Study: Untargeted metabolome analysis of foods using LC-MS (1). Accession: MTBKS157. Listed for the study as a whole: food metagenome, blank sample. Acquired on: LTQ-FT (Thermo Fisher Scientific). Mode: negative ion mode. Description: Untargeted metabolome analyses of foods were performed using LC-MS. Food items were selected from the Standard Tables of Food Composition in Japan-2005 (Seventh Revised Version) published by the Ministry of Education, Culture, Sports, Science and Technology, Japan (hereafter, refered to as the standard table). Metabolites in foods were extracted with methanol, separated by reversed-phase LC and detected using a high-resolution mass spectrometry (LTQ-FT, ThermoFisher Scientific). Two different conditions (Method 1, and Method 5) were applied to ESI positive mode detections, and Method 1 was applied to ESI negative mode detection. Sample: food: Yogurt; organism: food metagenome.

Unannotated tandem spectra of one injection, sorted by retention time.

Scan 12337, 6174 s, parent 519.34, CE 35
265.066=0.12; 266.078=0.03; 463.457=0.12; 465.466=0.27; 475.411=0.34; 476.496=0.10; 501.431=1.00; 502.473=0.34; 503.428=0.48; 504.522=0.19

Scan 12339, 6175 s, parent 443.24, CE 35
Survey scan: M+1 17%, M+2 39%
335.284=0.16; 352.204=0.15; 353.356=0.18; 368.235=0.12; 387.388=1.00; 389.473=0.21; 399.193=0.12; 407.369=0.57; 424.272=0.28; 425.383=0.49

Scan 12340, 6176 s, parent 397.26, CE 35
312.292=0.04; 323.338=0.05; 325.365=1.00; 339.345=0.16; 343.312=0.92; 351.330=0.13; 353.386=0.26; 361.133=0.12; 379.293=0.51; 381.235=0.05

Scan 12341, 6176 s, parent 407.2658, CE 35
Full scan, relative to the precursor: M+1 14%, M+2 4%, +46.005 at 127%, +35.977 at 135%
389.386=1.00; 390.375=0.80

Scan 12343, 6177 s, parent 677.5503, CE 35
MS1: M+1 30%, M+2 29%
271.124=0.22; 577.675=0.09; 591.441=0.10; 594.027=0.09; 605.733=0.11; 616.431=0.11; 619.760=0.07; 635.354=0.18; 643.467=0.18; 661.610=1.00

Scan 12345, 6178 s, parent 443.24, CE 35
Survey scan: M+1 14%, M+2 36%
259.150=0.14; 335.327=0.19; 339.293=0.21; 353.351=0.63; 387.399=1.00; 389.286=0.38; 398.937=0.21; 407.323=0.84; 424.131=0.24; 425.448=0.58

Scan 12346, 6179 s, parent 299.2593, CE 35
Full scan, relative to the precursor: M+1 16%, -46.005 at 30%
186.064=0.09; 225.133=0.03; 239.134=0.05; 241.194=0.03; 253.266=1.00; 255.274=0.28; 263.260=0.04; 280.142=0.10; 281.195=0.59; 283.158=0.09

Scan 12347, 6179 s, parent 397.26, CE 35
267.117=0.07; 325.385=1.00; 327.264=0.05; 337.260=0.06; 339.283=0.06; 343.279=0.63; 351.765=0.09; 353.211=0.16; 353.820=0.05; 379.293=0.42

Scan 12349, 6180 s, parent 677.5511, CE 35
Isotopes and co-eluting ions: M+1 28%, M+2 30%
271.225=0.27; 589.718=0.24; 617.701=0.22; 625.193=0.20; 633.429=0.33; 634.895=0.15; 635.650=0.18; 643.303=0.17; 660.826=0.54; 661.693=1.00

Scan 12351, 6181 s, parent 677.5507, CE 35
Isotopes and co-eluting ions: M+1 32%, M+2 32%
613.042=0.23; 615.710=0.26; 617.385=0.57; 631.380=0.73; 633.852=0.50; 641.052=0.28; 641.674=0.31; 658.795=0.43; 659.702=1.00; 661.649=0.27

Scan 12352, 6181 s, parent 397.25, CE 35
255.161=0.06; 325.405=1.00; 335.350=0.29; 335.976=0.04; 337.259=0.08; 339.341=0.45; 351.367=0.22; 353.192=0.41; 368.891=0.04; 379.268=0.80

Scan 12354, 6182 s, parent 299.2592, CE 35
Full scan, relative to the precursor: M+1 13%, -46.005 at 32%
184.916=0.05; 185.976=0.08; 227.162=0.04; 237.251=0.07; 253.290=1.00; 254.172=0.21; 255.203=0.27; 263.263=0.09; 280.801=0.08; 283.234=0.13

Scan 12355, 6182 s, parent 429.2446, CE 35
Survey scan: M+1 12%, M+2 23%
179.069=0.28; 211.060=0.10; 339.229=0.74; 341.374=1.00; 343.161=0.15; 371.392=0.16; 385.143=0.27; 393.287=0.34; 397.325=0.14; 411.326=0.85

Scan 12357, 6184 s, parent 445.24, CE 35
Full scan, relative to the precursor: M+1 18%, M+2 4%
329.349=0.40; 353.247=0.43; 355.338=0.22; 365.157=0.24; 381.119=0.22; 389.421=0.47; 399.416=0.50; 401.294=0.68; 426.303=0.42; 427.322=1.00

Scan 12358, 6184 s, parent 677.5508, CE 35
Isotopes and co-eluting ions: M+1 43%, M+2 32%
304.172=0.32; 593.160=0.17; 615.104=0.12; 615.785=0.52; 620.549=0.15; 623.315=0.20; 631.322=0.42; 632.488=0.13; 633.539=0.16; 659.564=1.00

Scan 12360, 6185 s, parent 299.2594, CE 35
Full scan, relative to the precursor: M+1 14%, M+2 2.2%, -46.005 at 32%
143.186=0.05; 183.161=0.11; 184.093=0.07; 185.001=0.09; 227.071=0.05; 237.280=0.26; 239.131=0.09; 263.231=0.12; 281.292=1.00; 282.971=0.40

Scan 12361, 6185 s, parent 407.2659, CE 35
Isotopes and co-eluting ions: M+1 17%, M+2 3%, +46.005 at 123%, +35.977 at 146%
389.360=1.00; 390.347=0.94

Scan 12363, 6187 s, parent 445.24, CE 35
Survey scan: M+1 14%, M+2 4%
235.252=0.24; 339.166=0.24; 353.213=0.33; 381.124=0.43; 387.382=0.38; 388.326=0.50; 390.421=0.22; 401.452=1.00; 407.369=0.44; 427.379=0.85

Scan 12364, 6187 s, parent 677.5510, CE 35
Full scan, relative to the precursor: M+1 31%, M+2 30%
489.516=0.21; 591.831=0.18; 605.306=0.34; 615.769=0.98; 631.252=0.57; 631.943=0.21; 633.859=0.45; 641.435=1.00; 658.878=0.24; 659.685=0.99

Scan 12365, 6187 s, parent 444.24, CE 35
337.357=0.16; 355.323=0.18; 387.333=1.00; 389.438=0.34; 399.431=0.36; 407.351=0.42; 408.119=0.17; 415.184=0.15; 425.416=0.73; 426.497=0.26

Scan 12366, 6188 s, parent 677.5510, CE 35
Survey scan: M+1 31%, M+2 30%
589.553=0.26; 616.992=0.33; 617.795=0.36; 619.835=0.37; 625.602=0.48; 633.304=0.47; 635.631=0.77; 643.191=0.94; 660.579=0.48; 661.634=1.00

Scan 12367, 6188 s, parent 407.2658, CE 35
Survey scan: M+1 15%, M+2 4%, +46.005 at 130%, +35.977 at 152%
389.373=1.00; 390.358=0.96

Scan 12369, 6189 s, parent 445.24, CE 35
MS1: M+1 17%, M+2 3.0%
283.263=0.35; 335.221=0.34; 353.421=0.75; 357.368=0.51; 389.737=1.00; 392.229=0.30; 399.414=0.32; 408.501=0.66; 409.330=0.47; 427.378=0.62

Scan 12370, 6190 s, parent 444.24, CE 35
338.105=0.16; 387.346=1.00; 388.211=0.30; 389.359=0.51; 400.317=0.35; 408.335=0.70; 415.472=0.19; 425.453=0.61; 426.365=0.58; 429.306=0.16

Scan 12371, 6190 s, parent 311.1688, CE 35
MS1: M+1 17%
170.021=0.06; 182.986=1.00; 184.007=0.16; 197.024=0.16; 198.056=0.06; 239.256=0.04; 247.221=0.07; 249.121=0.05; 267.252=0.05; 293.333=0.11

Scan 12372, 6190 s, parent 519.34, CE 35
265.147=0.12; 266.094=0.05; 463.351=0.13; 465.524=0.19; 475.383=0.30; 476.395=0.13; 501.456=1.00; 502.431=0.39; 503.452=0.35; 504.424=0.19

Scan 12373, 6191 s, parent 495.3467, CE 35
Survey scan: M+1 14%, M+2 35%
352.267=0.08; 423.423=0.15; 431.126=0.55; 433.478=0.22; 435.029=0.11; 451.303=0.17; 476.826=0.11; 477.477=1.00; 478.535=0.20; 479.267=0.12

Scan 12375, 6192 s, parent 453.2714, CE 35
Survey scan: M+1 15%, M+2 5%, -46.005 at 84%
407.413=1.00; 435.018=0.05

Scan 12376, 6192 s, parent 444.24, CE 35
178.967=0.25; 259.270=0.16; 381.459=0.26; 387.423=0.61; 388.438=0.36; 389.431=0.47; 399.373=0.47; 407.366=1.00; 425.428=0.65; 426.365=0.19

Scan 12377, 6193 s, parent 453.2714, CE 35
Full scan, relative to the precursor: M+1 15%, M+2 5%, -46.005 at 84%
407.367=1.00; 408.426=0.96; 435.183=0.09; 436.164=0.06

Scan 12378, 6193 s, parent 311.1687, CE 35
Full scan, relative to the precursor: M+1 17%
169.973=0.06; 182.956=1.00; 183.917=0.12; 197.104=0.14; 198.105=0.05; 225.228=0.03; 239.192=0.06; 249.301=0.03; 267.231=0.10; 293.316=0.09

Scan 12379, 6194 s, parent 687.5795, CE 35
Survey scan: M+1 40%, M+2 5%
357.060=0.05; 520.498=0.02; 548.377=0.02; 557.267=0.03; 641.624=0.33; 642.731=1.00; 650.817=0.02; 651.973=0.02; 670.628=0.02; 672.637=0.02

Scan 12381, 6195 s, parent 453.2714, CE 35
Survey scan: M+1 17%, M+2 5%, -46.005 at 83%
407.323=1.00; 435.114=0.04

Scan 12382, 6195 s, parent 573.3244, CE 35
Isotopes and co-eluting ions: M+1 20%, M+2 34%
519.484=1.00; 537.347=0.01; 555.411=0.04

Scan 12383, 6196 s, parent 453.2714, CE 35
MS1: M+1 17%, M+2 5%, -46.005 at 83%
391.414=0.01; 407.335=0.99; 408.365=1.00; 410.420=0.01; 435.232=0.06; 436.200=0.05

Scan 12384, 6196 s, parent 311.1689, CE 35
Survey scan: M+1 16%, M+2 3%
170.027=0.06; 182.979=1.00; 184.025=0.16; 197.098=0.23; 198.001=0.09; 211.076=0.04; 239.287=0.07; 249.215=0.03; 267.210=0.09; 293.187=0.12

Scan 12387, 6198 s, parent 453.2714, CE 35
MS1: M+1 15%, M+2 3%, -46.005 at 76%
407.307=1.00; 435.289=0.05

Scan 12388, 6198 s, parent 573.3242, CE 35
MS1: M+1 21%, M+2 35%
517.560=0.02; 519.453=1.00; 537.371=0.01; 555.457=0.02

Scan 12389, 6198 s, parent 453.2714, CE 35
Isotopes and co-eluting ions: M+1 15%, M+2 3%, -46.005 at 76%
200.908=0.01; 391.215=0.01; 407.334=0.76; 408.437=1.00; 435.260=0.10; 436.321=0.02

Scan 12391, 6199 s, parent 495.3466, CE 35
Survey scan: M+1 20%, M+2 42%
243.009=0.15; 431.150=0.20; 449.448=0.12; 451.519=0.30; 457.354=0.07; 459.335=0.14; 476.767=0.22; 477.489=1.00; 478.452=0.17; 479.349=0.13

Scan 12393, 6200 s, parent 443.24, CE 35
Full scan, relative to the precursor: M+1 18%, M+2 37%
259.240=0.11; 339.369=0.15; 381.823=0.11; 389.465=0.49; 396.450=0.17; 399.417=0.42; 407.272=1.00; 415.105=0.11; 424.361=0.16; 425.468=0.30

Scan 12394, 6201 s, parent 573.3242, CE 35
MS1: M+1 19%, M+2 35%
519.441=1.00; 529.580=0.01; 555.398=0.04

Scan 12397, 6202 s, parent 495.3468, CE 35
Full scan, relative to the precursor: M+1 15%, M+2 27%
431.128=0.27; 433.456=0.28; 437.349=0.04; 450.656=0.06; 451.413=0.17; 476.704=0.20; 477.467=1.00; 478.421=0.23; 479.443=0.25; 480.421=0.10

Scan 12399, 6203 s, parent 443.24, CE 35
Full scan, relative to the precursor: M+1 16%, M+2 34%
339.119=0.15; 353.260=0.69; 355.277=0.18; 358.893=0.13; 371.292=0.16; 382.680=0.15; 387.419=1.00; 397.387=0.13; 407.487=0.62; 425.275=0.31

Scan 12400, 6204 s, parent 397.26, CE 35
293.271=0.07; 308.154=0.08; 321.148=0.12; 337.335=0.07; 339.266=0.13; 343.291=1.00; 353.193=0.45; 361.136=0.19; 378.848=0.25; 379.457=0.53

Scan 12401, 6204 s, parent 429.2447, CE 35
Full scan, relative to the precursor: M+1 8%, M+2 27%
158.890=0.15; 262.926=0.19; 339.253=0.87; 341.343=1.00; 345.414=0.17; 371.243=0.16; 372.211=0.21; 393.284=0.16; 410.828=0.20; 411.492=0.44

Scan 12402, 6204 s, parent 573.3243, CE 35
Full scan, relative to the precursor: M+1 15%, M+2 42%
423.486=0.02; 519.487=1.00; 520.460=0.99; 521.469=0.42; 530.088=0.03; 530.845=0.03; 531.621=0.03; 539.331=0.04; 556.881=0.05; 557.720=0.02

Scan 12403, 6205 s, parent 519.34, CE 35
265.096=0.14; 463.336=0.15; 465.466=0.19; 475.341=0.30; 476.322=0.10; 500.767=0.05; 501.486=1.00; 502.458=0.33; 503.423=0.35; 504.534=0.12

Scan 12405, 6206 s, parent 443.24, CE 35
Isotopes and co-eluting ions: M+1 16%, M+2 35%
241.138=0.14; 257.294=0.12; 293.087=0.15; 353.288=0.42; 387.453=0.89; 389.422=0.15; 399.478=0.26; 407.284=1.00; 414.367=0.10; 425.453=0.35

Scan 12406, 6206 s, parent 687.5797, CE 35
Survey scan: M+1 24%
404.848=0.01; 417.394=0.01; 421.260=0.03; 619.693=0.01; 641.680=1.00; 642.303=0.01; 651.479=0.04; 668.696=0.01; 669.763=0.03; 671.371=0.02

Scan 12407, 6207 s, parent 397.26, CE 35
311.295=0.12; 312.377=0.08; 313.284=0.11; 325.276=0.55; 337.255=0.21; 339.257=0.29; 343.401=1.00; 353.399=0.22; 361.240=0.07; 379.426=0.63

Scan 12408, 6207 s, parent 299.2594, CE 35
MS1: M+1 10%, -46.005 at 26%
185.059=0.04; 186.128=0.03; 233.040=0.04; 239.210=0.04; 241.229=0.04; 253.288=1.00; 255.283=0.17; 263.182=0.07; 281.317=0.28; 282.974=0.09

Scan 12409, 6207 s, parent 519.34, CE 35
265.091=0.20; 266.199=0.04; 463.452=0.13; 465.420=0.33; 475.369=0.50; 476.422=0.12; 501.427=1.00; 502.473=0.51; 503.466=0.47; 504.463=0.24

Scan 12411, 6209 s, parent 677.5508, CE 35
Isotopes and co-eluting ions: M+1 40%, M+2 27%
382.239=0.14; 569.570=0.12; 593.114=0.18; 613.005=0.13; 615.663=0.77; 617.624=0.18; 619.497=0.18; 633.478=0.69; 641.342=0.13; 659.562=1.00

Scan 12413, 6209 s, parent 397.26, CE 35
267.181=0.07; 325.390=1.00; 335.389=0.49; 339.299=0.32; 343.383=0.76; 350.785=0.11; 352.288=0.11; 353.283=0.35; 379.324=0.46; 380.377=0.13

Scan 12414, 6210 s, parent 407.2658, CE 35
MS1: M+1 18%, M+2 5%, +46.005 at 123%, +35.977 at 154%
389.371=0.66; 390.365=1.00

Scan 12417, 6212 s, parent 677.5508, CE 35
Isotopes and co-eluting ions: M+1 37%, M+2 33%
341.131=0.11; 529.976=0.15; 615.740=0.40; 617.122=0.30; 619.773=0.20; 631.603=0.22; 633.554=0.33; 641.486=0.51; 647.311=0.19; 659.787=1.00

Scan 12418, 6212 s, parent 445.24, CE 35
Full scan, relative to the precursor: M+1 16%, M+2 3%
317.010=0.26; 353.397=0.64; 387.441=0.41; 388.385=0.45; 389.415=0.53; 399.253=0.26; 401.351=0.69; 408.444=0.39; 409.457=1.00; 427.429=0.65

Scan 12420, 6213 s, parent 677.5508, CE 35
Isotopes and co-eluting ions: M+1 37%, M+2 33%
379.460=0.47; 616.711=0.37; 619.411=0.36; 625.635=0.42; 634.190=0.30; 635.518=0.36; 641.271=0.47; 643.429=0.44; 661.090=0.59; 661.878=1.00

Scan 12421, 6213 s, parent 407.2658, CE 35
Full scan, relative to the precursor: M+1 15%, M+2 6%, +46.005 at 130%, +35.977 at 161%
389.411=1.00; 390.372=0.99

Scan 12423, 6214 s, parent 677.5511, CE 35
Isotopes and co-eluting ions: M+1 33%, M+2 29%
543.544=0.23; 589.805=0.19; 593.279=0.21; 615.754=0.70; 616.646=0.35; 619.787=0.17; 633.701=0.64; 641.243=0.63; 659.239=0.58; 659.956=1.00

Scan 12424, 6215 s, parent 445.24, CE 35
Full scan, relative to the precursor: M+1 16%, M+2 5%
313.147=0.42; 381.040=0.79; 387.457=0.29; 388.355=0.47; 400.719=0.52; 407.256=0.93; 408.394=0.51; 409.323=0.38; 426.309=0.48; 427.407=1.00

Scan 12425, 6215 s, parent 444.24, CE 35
249.284=0.24; 354.384=0.25; 374.012=0.26; 387.430=1.00; 388.736=0.54; 389.403=0.40; 399.410=0.23; 407.339=0.48; 425.492=0.29; 426.355=0.32

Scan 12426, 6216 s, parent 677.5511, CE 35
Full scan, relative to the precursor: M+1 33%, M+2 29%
447.349=0.29; 616.547=0.17; 617.714=0.30; 619.861=0.17; 620.725=0.22; 633.572=0.25; 643.413=0.20; 660.985=0.50; 661.769=1.00; 663.381=0.24

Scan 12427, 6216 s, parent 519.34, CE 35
265.163=0.19; 463.345=0.13; 465.383=0.27; 473.348=0.04; 475.360=0.33; 476.395=0.21; 501.418=1.00; 502.518=0.38; 503.461=0.36; 504.461=0.18

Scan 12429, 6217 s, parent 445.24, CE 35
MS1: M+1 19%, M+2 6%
353.377=0.55; 381.279=1.00; 383.243=0.39; 388.744=0.81; 389.478=0.62; 401.491=0.64; 407.334=0.44; 408.701=0.82; 409.344=0.57; 426.719=0.46

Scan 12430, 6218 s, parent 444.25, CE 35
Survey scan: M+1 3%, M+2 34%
225.100=0.21; 281.185=0.14; 292.141=0.14; 341.212=0.17; 387.325=1.00; 400.363=0.28; 408.075=0.56; 425.147=0.43; 427.412=0.15; 428.761=0.19

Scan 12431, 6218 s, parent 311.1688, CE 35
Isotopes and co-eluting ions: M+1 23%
169.896=0.05; 182.968=1.00; 183.959=0.15; 197.090=0.16; 198.082=0.05; 239.178=0.04; 247.282=0.07; 249.298=0.04; 267.169=0.08; 293.255=0.10

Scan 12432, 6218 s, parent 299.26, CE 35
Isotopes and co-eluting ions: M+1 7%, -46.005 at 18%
185.024=0.03; 187.005=0.02; 215.246=0.03; 224.956=0.04; 237.246=0.10; 253.260=1.00; 255.299=0.15; 263.263=0.05; 281.293=0.38; 283.066=0.08

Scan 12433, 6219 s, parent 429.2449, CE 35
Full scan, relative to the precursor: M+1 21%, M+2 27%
325.223=0.16; 339.383=1.00; 369.230=0.15; 371.346=0.23; 372.217=0.35; 383.420=0.14; 385.452=0.21; 410.376=0.20; 411.151=0.71; 411.834=0.15

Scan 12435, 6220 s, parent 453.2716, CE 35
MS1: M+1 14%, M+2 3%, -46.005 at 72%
407.367=1.00; 435.281=0.06

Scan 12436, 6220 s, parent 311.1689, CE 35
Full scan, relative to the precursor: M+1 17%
182.965=1.00; 184.047=0.18; 197.083=0.15; 197.966=0.06; 225.077=0.05; 225.888=0.03; 239.278=0.03; 247.126=0.07; 267.303=0.06; 293.239=0.12

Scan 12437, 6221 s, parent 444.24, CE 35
278.155=0.19; 383.844=0.19; 387.318=1.00; 388.316=0.20; 389.238=0.28; 399.455=0.43; 400.256=0.23; 408.456=0.32; 425.511=0.41; 427.121=0.20

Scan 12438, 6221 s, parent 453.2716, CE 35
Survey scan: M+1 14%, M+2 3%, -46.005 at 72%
200.795=0.03; 395.207=0.02; 407.414=0.89; 408.382=1.00; 417.344=0.01; 418.428=0.01; 419.456=0.01; 435.166=0.06; 435.988=0.10

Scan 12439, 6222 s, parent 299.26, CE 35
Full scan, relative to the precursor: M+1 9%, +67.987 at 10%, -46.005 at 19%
185.102=0.05; 186.019=0.07; 225.216=0.04; 227.216=0.04; 237.114=0.06; 241.069=0.03; 253.273=1.00; 255.177=0.14; 281.213=0.35; 283.174=0.05

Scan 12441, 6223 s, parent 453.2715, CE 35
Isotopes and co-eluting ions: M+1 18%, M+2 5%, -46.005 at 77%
407.343=1.00; 435.103=0.05

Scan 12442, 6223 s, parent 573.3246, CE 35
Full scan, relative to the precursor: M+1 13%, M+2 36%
519.555=1.00; 537.193=0.03; 555.487=0.03

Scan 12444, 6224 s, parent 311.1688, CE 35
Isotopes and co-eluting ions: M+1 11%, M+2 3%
170.028=0.03; 183.029=1.00; 184.002=0.12; 197.019=0.13; 198.095=0.07; 225.052=0.04; 239.252=0.06; 247.228=0.06; 267.198=0.07; 293.278=0.07

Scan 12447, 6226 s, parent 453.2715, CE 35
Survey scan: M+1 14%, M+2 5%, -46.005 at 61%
407.366=1.00; 435.198=0.06

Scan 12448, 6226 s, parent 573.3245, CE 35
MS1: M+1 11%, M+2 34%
519.513=1.00; 536.820=0.03; 554.881=0.01; 555.689=0.02

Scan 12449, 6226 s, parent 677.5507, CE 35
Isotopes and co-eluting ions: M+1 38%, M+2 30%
551.395=0.25; 615.469=0.69; 618.548=0.34; 620.309=0.39; 624.277=0.27; 633.758=0.40; 639.958=0.45; 659.848=0.46; 660.776=1.00; 675.863=0.25

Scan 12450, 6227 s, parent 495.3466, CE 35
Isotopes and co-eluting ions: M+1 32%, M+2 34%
431.023=0.61; 433.450=0.37; 435.136=0.19; 451.545=0.29; 457.360=0.18; 459.311=0.29; 476.402=0.23; 477.440=1.00; 478.370=0.66; 479.506=0.17

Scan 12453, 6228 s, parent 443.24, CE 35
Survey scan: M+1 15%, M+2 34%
201.139=0.17; 293.090=0.34; 335.039=0.48; 353.318=0.73; 383.387=0.41; 389.165=0.87; 397.366=0.20; 399.228=0.48; 407.326=0.90; 425.295=1.00

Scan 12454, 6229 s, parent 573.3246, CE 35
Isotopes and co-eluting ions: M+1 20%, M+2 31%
519.460=1.00; 528.901=0.01; 535.205=0.01; 536.479=0.01; 537.301=0.01; 555.358=0.03

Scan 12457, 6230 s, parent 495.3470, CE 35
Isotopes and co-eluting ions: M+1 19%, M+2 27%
243.007=0.07; 297.130=0.07; 431.145=0.22; 433.463=0.27; 437.393=0.07; 459.306=0.22; 468.528=0.10; 477.287=1.00; 478.372=0.12; 479.329=0.22

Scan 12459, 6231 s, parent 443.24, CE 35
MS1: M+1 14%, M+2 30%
353.316=0.53; 355.319=0.28; 381.728=0.25; 387.419=0.81; 390.090=0.34; 398.450=0.24; 399.491=0.43; 407.337=1.00; 424.389=0.42; 425.401=0.66

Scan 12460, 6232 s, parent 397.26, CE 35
265.221=0.04; 297.370=0.06; 299.289=0.03; 309.088=0.04; 325.320=0.65; 329.201=0.07; 339.372=0.32; 343.323=1.00; 353.319=0.13; 379.350=0.59

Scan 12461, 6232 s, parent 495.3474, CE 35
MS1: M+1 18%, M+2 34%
431.104=0.63; 433.701=0.24; 435.511=0.13; 449.333=0.21; 451.352=0.34; 459.321=0.36; 476.461=0.28; 477.423=1.00; 478.432=0.19; 479.467=0.21

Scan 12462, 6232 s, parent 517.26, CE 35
353.365=0.04; 359.031=0.02; 451.545=0.02; 463.408=1.00; 471.468=0.04; 472.660=0.04; 473.569=0.02; 475.442=0.04; 481.259=0.02; 499.550=0.07

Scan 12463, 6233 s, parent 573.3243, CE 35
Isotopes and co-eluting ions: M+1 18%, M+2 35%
477.666=0.02; 519.495=0.85; 520.472=1.00; 521.526=0.55; 529.212=0.03; 531.931=0.04; 539.065=0.09; 556.262=0.02; 556.901=0.02; 557.506=0.04

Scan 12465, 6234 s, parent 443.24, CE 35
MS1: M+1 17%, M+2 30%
267.312=0.22; 353.359=0.53; 371.381=0.27; 383.417=0.29; 385.242=0.25; 387.392=1.00; 388.746=0.44; 399.347=0.26; 407.272=0.67; 425.409=0.70

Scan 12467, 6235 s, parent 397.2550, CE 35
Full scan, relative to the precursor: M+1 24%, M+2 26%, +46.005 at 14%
294.973=0.07; 311.342=0.06; 325.356=1.00; 335.361=0.35; 337.355=0.15; 339.395=0.53; 345.235=0.07; 351.344=0.08; 353.252=0.30; 379.334=0.57

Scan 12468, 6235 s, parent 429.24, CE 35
227.050=0.13; 263.293=0.20; 325.306=0.22; 341.265=0.99; 349.222=0.19; 369.421=0.21; 371.230=0.13; 384.681=0.28; 387.178=0.15; 411.288=1.00

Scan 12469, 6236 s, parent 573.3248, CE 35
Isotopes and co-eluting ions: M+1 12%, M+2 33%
519.461=1.00; 520.489=0.94; 521.512=0.60; 528.772=0.02; 529.536=0.03; 530.334=0.03; 531.261=0.03; 532.282=0.03; 539.338=0.07; 557.377=0.02

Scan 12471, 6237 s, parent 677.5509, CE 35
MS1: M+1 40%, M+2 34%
377.147=0.11; 507.461=0.10; 593.392=0.08; 603.604=0.11; 615.716=0.24; 619.482=0.20; 631.583=0.18; 633.713=0.16; 641.257=0.34; 659.749=1.00

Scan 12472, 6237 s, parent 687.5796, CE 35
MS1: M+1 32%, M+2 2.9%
633.456=0.02; 641.783=1.00; 643.677=0.01; 651.500=0.02; 659.646=0.01; 669.599=0.03

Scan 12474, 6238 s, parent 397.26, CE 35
323.306=0.10; 325.378=0.82; 335.377=0.63; 337.243=0.19; 339.336=0.16; 343.340=1.00; 353.240=0.41; 361.228=0.09; 379.303=0.83; 380.246=0.18

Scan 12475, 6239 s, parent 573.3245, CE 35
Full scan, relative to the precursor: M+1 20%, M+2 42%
253.199=0.04; 491.319=0.03; 503.561=0.02; 516.475=0.02; 519.448=0.84; 520.481=1.00; 521.474=0.62; 531.584=0.03; 539.602=0.06; 556.921=0.03

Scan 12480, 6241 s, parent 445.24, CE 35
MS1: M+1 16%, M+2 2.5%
353.388=0.36; 355.120=0.45; 364.323=0.27; 381.113=0.35; 401.255=1.00; 407.281=0.40; 409.192=0.42; 413.415=0.27; 427.303=1.00; 429.121=0.32

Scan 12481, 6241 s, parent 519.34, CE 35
265.128=0.13; 461.388=0.03; 463.357=0.10; 465.392=0.17; 475.360=0.33; 476.432=0.09; 501.428=1.00; 502.497=0.27; 503.460=0.39; 504.443=0.11
